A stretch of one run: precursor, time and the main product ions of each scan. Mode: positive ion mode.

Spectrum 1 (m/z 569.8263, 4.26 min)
116.0716 55%
120.0816 100%
129.1023 37%
136.0791 26%
156.0797 29%
167.1163 33%
171.1496 27%
183.1500 71%
187.1080 26%
195.1139 31%
197.1275 28%
199.1072 54%
217.1329 69%
227.1018 59%
229.1526 72%
244.1223 27%
245.1219 59%
262.1518 32%
263.1391 39%
278.1576 30%
282.1621 27%
310.1568 38%
342.1797 48%
358.1994 84%
360.1910 30%
455.2633 74%
472.2951 44%
473.2777 64%

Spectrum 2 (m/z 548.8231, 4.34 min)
120.0815 31%
140.0701 42%
169.1332 54%
184.1074 18%
185.0913 28%
195.1106 22%
197.1285 100%
202.1191 17%
212.1024 29%
213.0851 16%
217.1329 49%
230.1131 32%
245.1276 40%
279.1701 24%
296.1957 70%
297.1988 18%
298.1749 17%
342.1811 15%
376.2216 33%
381.2115 19%
395.2646 29%
408.2236 17%
409.2081 26%
473.2745 73%
474.2779 26%
507.2912 30%
508.2807 12%
525.3010 27%

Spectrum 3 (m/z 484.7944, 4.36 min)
86.0960 11%
120.0803 26%
132.1020 16%
169.1340 31%
171.1129 29%
171.1488 7%
197.1283 50%
198.1307 10%
199.1081 49%
199.1435 10%
217.1335 17%
245.1274 11%
279.1693 17%
280.1655 20%
296.1963 45%
297.1939 11%
298.1754 100%
299.1787 11%
342.1813 10%
369.2487 21%
376.2229 8%
379.2319 14%
395.2629 20%
397.2440 98%
398.2466 21%
468.3156 16%
473.2748 12%
478.2994 13%

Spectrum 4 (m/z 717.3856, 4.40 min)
116.0689 12%
120.0807 17%
169.1337 45%
183.1493 19%
197.1287 11%
211.1422 11%
217.1301 14%
229.1543 18%
230.1106 14%
244.1275 11%
245.1127 100%
246.1182 12%
292.1302 11%
296.1970 14%
310.1390 26%
326.2068 27%
342.1771 27%
343.1815 12%
381.2113 35%
409.2073 60%
410.2064 18%
455.2615 21%
473.2801 11%
480.2819 12%
508.2739 43%
509.2793 12%
583.3212 39%
584.3230 12%

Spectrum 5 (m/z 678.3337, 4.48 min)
116.0706 14%
120.0802 4%
155.0819 5%
183.1492 66%
184.1514 8%
211.1436 76%
212.1460 9%
229.1543 27%
240.0521 8%
244.1266 4%
258.0617 19%
259.0646 7%
325.1396 100%
326.1419 19%
326.2059 28%
353.1354 73%
354.1357 11%
450.1877 12%
563.2648 7%
678.3269 4%

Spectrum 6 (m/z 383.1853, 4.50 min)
130.0655 4%
195.0902 5%
222.1035 8%
266.1283 100%
267.1317 13%
339.1603 14%
383.1859 40%

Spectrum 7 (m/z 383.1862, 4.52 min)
110.0719 3%
116.0686 2%
120.0801 2%
129.1011 2%
130.0656 8%
131.0682 2%
135.0564 4%
168.0816 2%
169.0749 4%
184.0803 2%
193.0792 2%
195.0915 10%
196.0957 4%
205.0752 2%
210.1046 3%
211.1252 3%
221.0942 6%
222.1020 17%
223.1083 8%
233.0947 2%
259.1222 4%
266.1276 32%
267.1319 7%
339.1594 32%
340.1623 9%
353.1792 3%
374.1851 2%
383.1859 100%

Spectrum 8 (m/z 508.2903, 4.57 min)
229.1568 4%
252.1494 100%
253.1508 13%
266.1643 5%
365.2320 21%
366.2354 7%
393.2278 7%
411.2359 10%
508.2899 27%

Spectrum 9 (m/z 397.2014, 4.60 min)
130.0657 6%
168.0810 4%
195.0922 12%
210.1025 3%
222.1020 24%
223.1074 5%
236.1157 4%
339.1595 74%
340.1622 18%
379.1905 3%
397.2014 100%

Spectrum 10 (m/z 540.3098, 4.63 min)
86.0972 18%
120.0809 59%
132.1018 29%
140.0698 22%
167.1175 13%
169.1341 100%
195.1111 17%
197.1277 63%
217.1343 57%
245.1275 23%
279.1696 38%
292.1281 22%
296.1953 67%
310.1388 48%
342.1801 28%
367.2693 21%
376.2220 27%
381.2131 51%
393.2465 18%
395.2629 64%
396.2681 17%
409.2065 64%
410.2105 15%
473.2740 90%
474.2789 22%
480.2813 13%
492.3152 35%
508.2706 50%

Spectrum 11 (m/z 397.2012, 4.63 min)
130.0647 10%
195.0910 15%
221.0938 5%
222.1024 25%
223.1053 6%
339.1593 92%
340.1621 23%
397.2011 100%

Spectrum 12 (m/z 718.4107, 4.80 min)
116.0700 6%
129.1025 9%
130.0642 17%
174.0929 6%
183.1461 5%
192.1362 6%
229.1542 55%
230.1547 12%
238.1001 7%
252.1379 5%
263.1346 6%
281.1353 5%
320.1966 6%
326.2068 100%
327.2064 20%
365.2171 35%
366.2153 6%
367.1529 5%
367.2242 6%
393.2084 14%
411.1797 41%
412.1790 20%
462.2616 5%
473.2752 6%
490.2629 11%
491.2740 5%
528.2404 28%
529.2447 17%

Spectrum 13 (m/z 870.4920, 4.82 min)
279.1676 4%
299.1597 17%
342.1792 4%
360.1906 4%
376.2219 10%
398.2263 5%
473.2750 100%
474.2773 39%
475.2809 5%

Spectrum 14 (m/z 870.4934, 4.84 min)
200.0927 4%
245.1267 6%
299.1590 18%
342.1794 8%
360.1881 4%
376.2213 13%
398.2263 7%
473.2743 100%
474.2764 35%
572.3423 4%

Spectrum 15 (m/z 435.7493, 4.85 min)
110.0696 40%
120.0808 100%
126.0571 32%
129.1022 37%
130.0687 25%
136.0733 26%
167.1131 27%
172.0965 59%
172.1581 23%
182.1176 37%
183.1504 41%
192.1373 31%
195.1120 48%
199.1453 47%
200.0904 27%
204.1298 29%
217.1354 65%
229.1505 37%
245.1298 33%
277.1521 24%
279.1652 30%
298.1389 24%
299.1577 61%
330.1202 24%
342.1838 27%
359.1930 27%
363.1698 24%
376.2224 27%

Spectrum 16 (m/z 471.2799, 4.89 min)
86.0967 8%
110.0965 22%
118.0817 4%
120.0809 6%
129.1019 5%
153.1015 4%
154.0843 5%
155.1175 6%
158.0809 5%
167.1185 6%
195.1130 12%
199.1087 5%
213.1241 12%
223.1809 31%
224.1808 7%
241.1183 4%
266.1821 4%
269.1855 100%
270.1880 17%
297.1765 4%
312.1908 72%
313.1954 10%
326.2065 26%
327.2095 6%
354.1995 6%
358.1947 8%
359.1980 5%
471.2740 4%

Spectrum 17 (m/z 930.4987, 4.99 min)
110.0758 15%
116.0718 13%
129.1014 27%
173.1256 13%
200.1325 14%
213.1228 15%
226.1184 28%
243.1323 16%
245.1364 13%
247.1339 14%
256.0757 14%
304.1337 36%
305.1369 32%
306.1389 12%
314.1708 13%
326.2081 18%
341.1748 12%
342.1884 13%
513.2089 20%
531.2213 14%
531.2940 14%
648.3073 100%
649.3102 23%
650.3098 17%
659.2695 16%
772.3542 16%
806.9054 15%
930.4995 51%

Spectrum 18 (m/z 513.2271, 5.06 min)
130.0647 51%
131.0677 5%
340.1437 100%
341.1456 24%
342.1516 6%
513.2267 23%

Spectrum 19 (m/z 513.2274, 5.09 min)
84.0433 10%
110.0705 13%
116.0684 9%
120.0844 8%
129.1004 7%
130.0651 94%
131.0674 17%
156.0785 8%
168.0956 7%
170.0599 8%
217.1224 8%
220.1044 9%
243.1383 7%
252.0748 9%
258.1060 7%
267.1327 11%
298.1146 8%
299.1284 8%
306.1200 8%
337.1429 29%
338.1456 9%
339.1574 26%
340.1440 100%
340.2060 7%
341.1475 30%
342.1481 8%
383.2027 10%
513.2329 19%

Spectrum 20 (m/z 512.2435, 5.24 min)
130.0660 100%
131.0685 10%
174.0914 9%
339.1599 28%
340.1621 7%
512.2432 6%

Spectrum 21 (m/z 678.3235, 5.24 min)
110.0682 7%
116.0710 23%
183.1493 94%
184.1506 17%
195.0738 8%
197.1281 12%
211.1431 98%
212.1500 19%
229.1542 26%
240.0390 16%
243.1421 7%
258.0519 48%
258.1056 7%
269.0654 8%
293.1786 7%
296.1978 7%
320.2395 7%
324.2019 13%
325.1284 100%
326.1318 29%
326.2091 31%
352.1948 8%
353.1214 85%
354.1285 8%
450.1784 27%
451.1805 10%
563.2688 10%
663.3819 10%

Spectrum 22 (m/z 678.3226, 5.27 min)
84.0834 11%
110.0703 15%
116.0698 23%
120.0773 10%
169.1275 10%
172.1138 18%
183.1497 100%
184.1515 13%
211.1124 10%
211.1421 97%
212.1466 17%
217.1347 11%
223.1367 10%
229.1554 37%
240.0422 23%
258.0534 45%
293.1892 11%
323.1794 12%
324.2053 14%
325.1283 94%
326.1278 31%
326.2075 27%
352.1382 10%
353.1221 60%
354.1228 10%
383.2369 10%
448.7664 10%
563.2505 11%

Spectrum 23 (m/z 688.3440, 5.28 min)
86.0634 9%
86.0984 10%
116.0687 11%
120.0809 7%
183.1512 47%
211.1443 33%
215.1362 12%
229.1563 14%
230.1214 9%
255.0476 7%
268.0696 13%
315.1610 8%
326.2094 22%
330.1425 7%
334.3745 9%
335.1485 100%
336.1514 29%
337.1521 8%
341.2318 10%
356.7111 9%
363.1438 47%
364.1395 15%
369.1369 8%
413.2112 8%
460.1904 13%
496.2408 8%
553.2831 9%
557.2550 9%

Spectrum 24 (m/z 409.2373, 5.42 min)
86.0965 3%
91.0542 4%
95.0612 3%
96.0834 3%
105.0530 3%
110.0688 4%
126.0545 4%
129.1000 4%
130.0649 5%
145.0713 4%
154.0652 3%
157.0771 4%
168.0879 3%
195.0905 3%
206.1028 3%
209.0968 3%
215.1056 3%
221.0948 3%
222.1039 14%
223.0988 3%
245.1089 4%
292.1788 3%
322.1310 3%
339.1592 59%
340.1606 19%
341.2340 3%
398.2061 3%
409.2384 100%

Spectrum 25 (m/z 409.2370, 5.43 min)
84.0788 3%
86.0966 4%
93.0522 3%
96.0798 4%
98.0591 4%
107.0488 3%
112.0794 3%
120.0698 3%
130.0664 5%
154.0666 4%
165.1352 4%
167.0638 3%
168.0467 3%
172.0383 3%
195.0909 3%
201.0602 3%
214.0511 4%
221.0987 5%
222.1028 13%
223.1107 4%
252.1340 3%
308.1440 4%
338.1526 5%
339.1594 48%
340.1618 22%
340.2277 3%
404.6898 3%
409.2361 100%

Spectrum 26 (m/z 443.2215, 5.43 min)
84.0846 8%
88.0433 9%
102.0573 15%
105.0703 43%
106.0743 15%
120.0825 8%
124.0761 8%
124.1115 9%
129.1025 9%
130.0641 11%
144.0820 25%
207.0370 8%
220.1118 41%
231.1086 8%
247.1046 8%
249.1282 9%
269.1757 8%
298.1711 17%
300.1537 9%
305.1094 8%
326.1244 8%
326.1707 14%
337.1418 10%
339.1594 18%
352.1645 8%
371.1695 8%
429.7130 10%
443.2209 100%

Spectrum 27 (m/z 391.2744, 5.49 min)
103.0598 8%
110.0741 8%
113.0050 8%
116.0674 8%
119.0575 9%
149.0233 15%
156.0737 9%
165.0476 8%
169.0750 11%
171.0920 28%
172.0938 12%
198.1228 8%
207.9990 8%
213.2085 8%
215.1547 10%
217.0364 8%
234.0976 12%
256.1154 8%
262.0406 9%
309.1497 12%
321.1956 19%
328.1607 8%
333.1652 11%
335.2083 26%
336.2095 18%
355.9607 10%
374.1855 7%
391.2733 100%

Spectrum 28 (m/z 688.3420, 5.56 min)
116.0705 14%
183.1488 75%
184.1514 10%
211.1440 76%
212.1473 10%
229.1547 11%
250.0612 16%
268.0710 38%
269.0748 5%
326.2070 26%
327.2131 9%
335.1489 100%
336.1516 19%
363.1437 82%
364.1469 14%
365.1464 4%
460.1993 18%
461.1967 7%

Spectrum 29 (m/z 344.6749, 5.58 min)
80.9472 7%
95.0629 7%
95.0939 9%
105.0344 38%
116.0704 17%
116.0871 8%
130.0854 7%
165.1271 6%
167.0606 9%
172.1113 6%
183.0362 6%
209.1315 9%
213.0630 16%
214.0734 7%
222.0629 11%
223.1197 6%
240.0766 8%
241.0846 8%
250.0610 28%
250.0990 7%
267.0889 10%
268.0720 54%
269.0743 8%
293.1057 8%
334.8545 7%
335.1501 100%
335.2547 7%
336.1535 22%

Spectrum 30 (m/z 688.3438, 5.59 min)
86.1003 6%
116.0697 24%
117.0706 6%
183.1484 95%
184.1514 10%
211.1435 76%
212.1457 20%
213.1532 5%
229.1551 10%
250.0601 13%
267.0931 5%
268.0706 41%
269.0737 7%
271.0785 5%
314.1766 4%
326.2056 27%
327.2073 6%
335.1486 100%
335.2123 9%
336.1489 29%
337.1530 5%
360.1886 5%
363.1432 47%
364.1469 16%
432.2035 6%
460.1992 27%
541.7459 4%
602.0190 4%

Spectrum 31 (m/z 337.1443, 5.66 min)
168.0803 7%
195.0916 23%
222.1029 100%
223.1054 12%

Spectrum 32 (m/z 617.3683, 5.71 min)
130.0648 35%
132.0804 11%
141.1031 31%
144.0813 43%
158.0957 13%
159.0908 18%
170.0951 22%
182.0927 11%
184.1118 14%
196.1114 12%
252.1743 71%
253.1763 20%
266.1896 100%
267.1928 17%
268.2063 23%
272.1757 21%
278.1899 52%
279.1918 15%
300.1701 14%
306.1838 11%
351.1336 22%
363.1322 16%
368.1598 16%
408.3001 41%
409.3017 19%
487.2581 36%
540.0065 17%
558.0184 10%

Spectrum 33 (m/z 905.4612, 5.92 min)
130.0648 26%
144.0790 21%
177.1272 27%
187.1443 12%
252.1730 36%
253.0822 20%
253.1742 12%
266.1897 40%
271.0911 100%
272.0935 15%
278.1869 41%
289.1013 50%
290.1012 19%
295.2184 18%
351.1332 14%
356.1767 13%
358.1987 17%
363.1333 16%
368.1601 11%
384.1760 29%
385.1776 15%
402.1856 29%
487.2564 74%
488.2586 23%
504.2849 58%
505.2909 17%
696.3900 16%
697.3972 14%

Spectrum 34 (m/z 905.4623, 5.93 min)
130.0646 23%
144.0827 30%
156.0822 17%
252.1730 26%
253.0816 31%
266.1906 33%
267.1940 19%
271.0935 100%
272.0940 24%
278.1876 69%
289.1022 97%
290.1029 16%
295.2166 25%
324.2055 15%
338.1669 19%
351.1349 21%
358.1987 22%
363.1307 17%
374.1921 17%
384.1754 48%
402.1820 45%
487.2550 80%
487.3471 15%
488.2596 20%
504.2831 81%
505.2815 23%
588.2728 20%
696.3958 33%

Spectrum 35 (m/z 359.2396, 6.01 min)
84.0866 3%
103.0538 3%
116.0707 2%
127.0541 2%
132.0859 2%
133.0622 6%
134.0707 3%
163.0774 2%
167.0600 23%
168.0610 4%
185.0713 16%
186.0799 6%
194.0702 2%
194.1367 2%
195.0541 5%
196.0468 2%
213.0650 8%
295.1949 2%
296.1224 3%
311.0790 20%
312.0859 5%
313.0990 3%
314.1287 6%
315.1315 2%
326.9470 2%
329.0920 6%
339.0713 2%
359.2395 100%

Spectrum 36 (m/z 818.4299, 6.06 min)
86.0962 12%
130.0648 35%
144.0813 18%
159.0926 16%
171.0914 13%
177.1272 10%
184.1120 10%
194.0965 9%
202.0718 10%
252.1739 38%
266.1892 51%
278.1903 100%
279.1926 20%
295.2166 40%
296.2189 16%
297.1426 35%
306.1830 14%
315.1527 26%
351.1343 18%
363.1339 20%
368.1571 10%
408.2980 10%
487.2595 66%
488.2603 24%
504.2839 46%
505.2846 16%
609.3640 18%
610.3626 17%

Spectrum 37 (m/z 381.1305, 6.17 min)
84.0870 9%
86.0984 7%
97.0597 7%
99.0417 6%
128.9656 6%
130.0628 8%
141.1006 6%
143.0648 6%
145.0737 10%
150.0987 6%
157.1045 8%
161.0353 7%
165.1399 6%
169.0712 6%
187.1412 6%
192.9807 8%
211.1413 6%
225.0879 6%
231.1751 6%
259.0899 6%
269.1412 6%
279.9002 7%
294.0791 6%
295.0855 6%
303.0431 6%
330.0235 9%
341.2281 6%
381.1306 100%

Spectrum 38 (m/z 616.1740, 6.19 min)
99.0793 9%
121.0635 8%
129.0999 8%
159.0914 9%
204.9771 10%
244.1640 8%
287.1344 8%
299.1391 14%
306.1270 8%
310.2747 8%
327.1283 8%
337.1459 10%
338.1376 14%
341.2464 8%
359.2197 8%
383.7859 8%
393.9654 12%
397.0764 8%
405.2401 8%
459.6622 8%
485.2153 9%
498.1426 8%
519.3114 9%
556.1782 10%
557.1623 48%
558.1714 14%
614.1763 17%
616.1733 100%

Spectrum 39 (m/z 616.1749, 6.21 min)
129.0627 6%
129.1000 10%
130.0650 7%
139.0516 6%
142.0899 7%
184.0695 6%
192.1339 8%
215.0585 6%
299.1349 16%
311.1942 8%
313.1292 7%
327.1338 11%
328.1340 7%
337.1474 7%
359.1104 6%
423.6527 7%
479.1961 6%
528.7896 8%
533.3290 6%
540.0041 11%
555.1563 9%
556.1698 15%
557.1596 41%
558.1716 10%
574.2767 7%
603.2650 7%
614.1798 21%
616.1734 100%

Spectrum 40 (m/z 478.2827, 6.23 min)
102.9670 6%
104.0488 6%
110.0766 7%
123.1198 7%
130.0647 18%
137.1320 6%
144.0791 16%
170.0963 10%
171.1114 12%
183.0902 12%
186.1256 9%
196.0755 10%
196.1046 6%
197.1071 8%
198.1281 6%
205.0796 6%
205.8774 7%
211.0855 100%
212.0906 25%
212.1367 9%
223.0900 6%
224.1405 7%
254.2027 8%
266.1883 11%
267.1920 7%
284.1323 6%
335.1711 6%
381.2279 6%

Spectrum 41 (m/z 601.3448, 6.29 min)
85.0834 9%
110.0694 9%
120.0813 12%
133.0975 11%
147.1207 8%
155.0805 8%
163.0672 8%
164.9535 8%
165.1246 8%
227.1011 8%
243.1399 9%
244.1421 9%
281.1821 9%
292.0952 9%
321.0542 8%
321.1706 11%
323.1597 100%
324.0529 9%
324.1623 12%
324.2175 9%
325.0878 8%
330.0886 8%
335.1545 11%
353.1645 8%
356.1971 9%
361.2089 8%
410.7705 8%
467.3308 8%

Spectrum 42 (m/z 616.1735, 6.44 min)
110.0676 6%
130.0650 6%
131.0826 7%
145.1024 6%
185.0911 6%
203.1032 8%
207.1857 6%
208.9720 6%
213.0896 6%
235.1145 6%
314.6612 7%
321.8845 7%
327.6949 6%
334.1928 8%
410.7584 8%
437.1879 6%
445.4507 7%
477.9916 9%
542.9384 6%
555.1694 7%
555.8906 7%
557.1575 49%
557.2336 7%
558.0056 8%
558.1641 28%
559.1655 18%
614.1832 16%
616.1729 100%

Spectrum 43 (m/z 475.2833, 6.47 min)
81.0710 9%
95.0856 4%
136.0760 4%
137.1315 5%
158.0966 10%
170.0973 8%
182.0934 7%
183.1027 4%
184.1123 22%
195.0942 7%
222.1024 49%
223.1058 9%
234.0993 6%
235.1084 7%
252.1735 16%
336.1396 4%
339.1594 100%
340.1628 33%
341.1744 5%
351.1590 58%
351.2152 4%
352.1611 17%
387.1510 5%
475.2767 9%

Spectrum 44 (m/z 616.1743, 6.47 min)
99.0457 4%
113.0579 4%
129.1011 4%
170.0807 4%
196.1135 4%
198.0249 4%
259.0855 4%
261.1115 4%
296.1757 4%
329.9476 4%
337.1374 5%
337.1521 6%
388.6806 4%
394.1704 4%
411.7177 4%
453.1988 4%
500.1718 5%
501.1903 4%
501.3149 4%
540.0018 4%
553.1943 4%
555.1778 4%
555.2496 4%
557.1628 36%
558.1686 16%
559.1720 14%
614.1888 11%
616.1749 100%

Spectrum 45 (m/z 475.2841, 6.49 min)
95.0868 12%
130.0654 9%
158.0966 9%
169.0802 4%
170.0953 8%
182.1000 6%
183.1005 4%
184.1108 16%
184.1422 4%
196.1087 6%
222.1011 58%
223.1042 8%
234.1028 10%
252.1743 22%
253.1767 5%
313.2674 4%
339.1584 100%
340.1631 30%
341.1651 5%
351.1586 99%
352.1628 15%
405.1568 5%
433.2295 4%
475.2819 5%

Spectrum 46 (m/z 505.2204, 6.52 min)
127.0770 9%
222.1018 6%
234.1008 8%
243.1119 5%
262.0982 17%
271.1087 9%
288.0780 19%
304.1078 17%
305.1113 5%
306.0880 7%
332.1813 10%
337.1432 18%
338.1459 8%
360.1709 8%
388.0929 5%
388.1648 100%
389.1652 18%
390.1681 5%
503.3408 5%

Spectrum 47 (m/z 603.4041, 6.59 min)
110.0703 7%
111.0799 8%
113.0452 8%
131.0507 8%
145.0425 8%
163.0012 8%
164.0611 8%
175.0916 10%
177.1095 7%
184.8829 8%
201.1250 16%
202.0846 8%
205.0909 7%
210.0999 7%
211.1037 10%
221.0972 8%
225.1253 9%
235.1115 7%
266.1300 8%
269.1544 9%
278.1437 7%
281.1132 9%
326.9432 7%
469.7314 9%
471.8836 8%
489.2253 11%
559.0114 10%
603.4059 100%

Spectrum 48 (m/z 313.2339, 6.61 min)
107.0591 11%
123.0928 9%
135.1210 11%
138.0502 9%
144.0413 11%
145.1000 10%
147.0580 10%
149.0582 12%
155.1275 12%
156.1740 14%
163.1535 11%
168.1111 12%
169.0841 10%
195.8603 10%
216.1121 10%
218.1302 9%
223.1791 11%
244.0644 9%
255.1366 11%
255.1715 9%
270.7284 9%
271.1014 10%
277.2164 10%
281.1754 10%
283.1319 9%
284.1094 10%
285.1557 10%
313.2326 100%

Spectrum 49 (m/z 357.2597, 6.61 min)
91.0517 6%
93.0695 7%
96.0480 7%
97.0538 7%
117.0706 6%
129.1011 5%
133.0700 5%
133.9750 5%
142.0775 5%
144.0818 5%
151.0915 5%
159.1149 5%
167.0921 5%
174.0517 5%
183.1207 8%
184.1243 5%
196.1442 5%
201.1335 13%
228.1398 6%
247.1234 5%
251.0888 7%
255.2065 5%
265.0481 5%
275.1749 5%
295.2016 6%
309.1960 6%
355.3184 5%
357.2570 100%

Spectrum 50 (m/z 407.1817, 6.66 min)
83.0495 11%
96.0850 15%
105.0693 12%
110.0703 17%
112.0835 11%
114.0916 11%
130.0644 11%
131.0029 12%
133.0622 15%
135.0816 11%
137.0640 11%
149.0970 23%
152.1059 11%
154.9369 13%
156.0771 13%
185.0938 13%
203.0408 12%
211.0171 13%
223.1316 11%
224.1303 13%
278.1349 17%
281.2020 11%
293.1594 15%
296.1473 77%
297.2063 11%
323.2840 13%
333.1181 12%
407.1823 100%

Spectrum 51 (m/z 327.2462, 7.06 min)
81.0671 48%
85.1091 41%
97.0265 43%
105.0683 35%
108.0651 36%
124.0760 38%
148.0553 40%
153.0918 40%
155.0286 40%
156.0966 37%
161.1237 45%
165.9865 40%
167.0844 36%
186.1311 36%
189.1698 41%
192.0954 36%
211.1068 43%
214.1065 35%
214.1356 39%
221.0936 38%
229.0975 48%
229.1547 40%
239.0628 36%
255.1589 38%
258.2832 47%
285.2806 40%
304.9181 38%
325.2126 100%

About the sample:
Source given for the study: environmental samples
Acquired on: maXis
Preparation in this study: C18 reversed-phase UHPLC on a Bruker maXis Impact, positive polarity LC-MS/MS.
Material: bacterial isolate
Setting: cave
Dataset: Cave Bacteria Metabolic Profiling
Accession: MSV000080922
